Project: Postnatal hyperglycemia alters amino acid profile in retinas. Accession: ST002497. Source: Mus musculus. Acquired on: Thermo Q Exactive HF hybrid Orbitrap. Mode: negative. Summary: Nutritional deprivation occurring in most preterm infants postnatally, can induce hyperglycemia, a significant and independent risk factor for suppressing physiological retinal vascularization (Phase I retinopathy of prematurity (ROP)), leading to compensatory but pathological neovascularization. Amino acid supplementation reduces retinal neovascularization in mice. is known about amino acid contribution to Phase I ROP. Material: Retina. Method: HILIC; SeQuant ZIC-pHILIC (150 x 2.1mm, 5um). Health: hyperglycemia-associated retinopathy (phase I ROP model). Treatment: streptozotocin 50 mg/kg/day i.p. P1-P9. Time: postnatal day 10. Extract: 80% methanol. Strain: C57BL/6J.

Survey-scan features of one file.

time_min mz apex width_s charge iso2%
1.30 145.9824 1.8e4 79 - -
1.30 222.8302 1.7e4 16 - -
1.32 204.9125 3.9e4 131 - -
1.32 276.9313 2.0e4 115 - -
1.37 82.0286 1.4e5 5 - -
1.39 134.0712 1.4e5 152 - -
1.39 106.0597 1.2e5 18 1 78
1.39 84.0191 1.0e5 90 - -
1.39 135.0664 1.0e5 135 - -
1.39 116.0242 1.0e5 97 - -
1.39 188.0568 8.6e4 134 - -
1.39 135.0552 8.3e4 61 - -
1.39 104.0243 5.5e4 53 - -
1.39 155.0352 5.3e4 11 - -
1.39 119.0239 4.9e4 18 - -
1.39 169.0509 4.8e4 11 - -
1.39 120.0191 4.8e4 23 - -
1.39 80.0242 4.6e4 27 - -
1.39 147.0301 4.6e4 11 - -
1.39 164.0648 4.4e4 100 - -
1.39 146.0461 4.1e4 17 - -
1.39 178.0724 4.0e4 64 - -
1.39 89.0134 3.9e4 11 - -
1.39 94.0399 3.8e4 48 - -
1.39 149.0538 3.2e4 92 - -
1.39 179.0566 3.2e4 17 - -
1.39 173.0571 2.9e4 7 - -
1.39 282.1106 2.8e4 25 - -
1.39 214.1090 2.7e4 17 - -
1.39 95.0603 2.6e4 106 - -
1.39 176.0931 2.5e4 118 - -
1.39 137.0709 2.4e4 179 - -
1.39 226.1092 2.2e4 23 - -
1.39 234.0990 2.1e4 27 - -
1.39 218.0676 2.0e4 61 - -
1.39 185.0571 2.0e4 11 - -
1.39 258.1104 1.9e4 37 - -
1.39 149.0708 1.8e4 67 - -
1.39 181.0509 1.8e4 13 - -
1.39 170.0713 1.8e4 51 - -
